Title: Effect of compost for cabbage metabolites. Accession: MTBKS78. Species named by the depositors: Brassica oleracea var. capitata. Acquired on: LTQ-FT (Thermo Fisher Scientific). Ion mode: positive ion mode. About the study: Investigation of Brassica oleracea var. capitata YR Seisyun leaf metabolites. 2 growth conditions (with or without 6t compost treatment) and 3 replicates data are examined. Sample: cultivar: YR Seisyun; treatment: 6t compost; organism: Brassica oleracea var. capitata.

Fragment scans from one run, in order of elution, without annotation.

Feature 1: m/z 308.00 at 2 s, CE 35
# m/z intensità
1 280.01 100
2 244.03 94
3 265.96 56
4 202.03 28
5 245.03 12
6 209.13 10
7 208.17 9
8 175.12 8

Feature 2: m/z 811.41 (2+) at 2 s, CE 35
# m/z intensità
1 736.64 100
2 680.15 58
3 737.49 28
4 788.28 19
5 1165.51 17
6 1164.55 16
7 722.78 15
8 680.91 10
9 666.48 10
10 793.22 8
11 1221.57 7
12 665.74 7
13 1065.58 6
14 1066.52 6
15 1222.62 5
16 788.99 4
17 794.06 4
18 802.02 4

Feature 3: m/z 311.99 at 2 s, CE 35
# m/z intensità
1 283.99 100
2 246.11 62
3 270.02 51
4 248.08 33
5 204.03 21
6 283.07 21
7 247.12 19
8 269.24 9
9 206.01 8
10 211.15 7
11 177.15 6
12 245.23 6
13 210.10 5
14 209.14 4

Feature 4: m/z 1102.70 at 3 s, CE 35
# m/z intensità
1 665.27 100
2 666.28 60
3 1084.60 35
4 647.25 32
5 485.24 22
6 486.26 20
7 648.33 19
8 1083.59 17
9 1044.43 15
10 892.25 13
11 1043.41 11
12 607.29 11
13 971.42 7
14 1074.56 6
15 339.24 6
16 608.32 6
17 989.50 5
18 391.24 4
19 893.38 4
20 504.16 4

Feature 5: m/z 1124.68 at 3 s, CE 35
# m/z intensità
1 1065.69 100
2 1066.66 90
3 1105.68 25
4 1106.75 22
5 994.60 9
6 995.65 6
7 1095.71 5

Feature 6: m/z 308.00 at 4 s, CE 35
# m/z intensità
1 280.01 100
2 244.05 87
3 265.95 54
4 202.02 29
5 245.12 14
6 209.09 10
7 175.04 9
8 208.11 7

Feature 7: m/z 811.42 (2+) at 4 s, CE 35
# m/z intensità
1 736.41 100
2 737.04 86
3 679.92 47
4 680.55 42
5 1164.54 28
6 787.89 20
7 788.55 17
8 1165.57 16
9 723.14 13
10 665.85 13
11 793.28 12
12 666.65 11
13 1065.52 11
14 1221.61 11
15 722.38 10
16 801.78 9
17 1222.58 9
18 1066.52 7
19 727.75 7
20 994.46 6
21 794.09 6
22 1166.55 5
23 308.18 4

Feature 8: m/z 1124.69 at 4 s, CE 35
# m/z intensità
1 1065.69 100
2 1066.65 92
3 1105.67 22
4 1106.68 21
5 994.61 7
6 995.64 6
7 1037.60 4

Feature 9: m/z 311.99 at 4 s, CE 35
# m/z intensità
1 284.03 100
2 270.02 61
3 246.14 60
4 248.11 34
5 283.22 23
6 204.03 21
7 247.11 18
8 206.03 9
9 269.15 8
10 176.94 8
11 210.14 8
12 245.35 7
13 211.05 7
14 249.16 5
15 209.14 5

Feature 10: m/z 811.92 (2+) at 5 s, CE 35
# m/z intensità
1 736.84 100
2 680.61 42
3 737.57 34
4 788.52 23
5 680.00 22
6 1165.63 18
7 722.88 13
8 666.28 12
9 793.74 11
10 1164.60 9
11 802.20 8
12 1222.58 8
13 1066.49 7
14 1166.61 7
15 723.71 7
16 681.50 7
17 666.99 5
18 1065.60 5
19 728.25 4
20 995.53 4

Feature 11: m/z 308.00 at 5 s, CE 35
# m/z intensità
1 280.02 100
2 244.05 80
3 265.98 54
4 201.99 24
5 209.11 9
6 245.09 9
7 208.15 8
8 175.05 8

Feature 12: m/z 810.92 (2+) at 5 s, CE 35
# m/z intensità
1 736.33 100
2 680.04 99
3 737.03 97
4 788.14 34
5 1164.59 32
6 666.07 29
7 722.58 25
8 1065.44 19
9 1165.70 16
10 792.95 14
11 1221.63 12
12 801.64 10
13 1222.57 8
14 793.96 8
15 1066.47 8
16 681.05 7
17 994.51 6
18 456.23 6
19 995.63 5
20 671.53 5
21 667.10 4
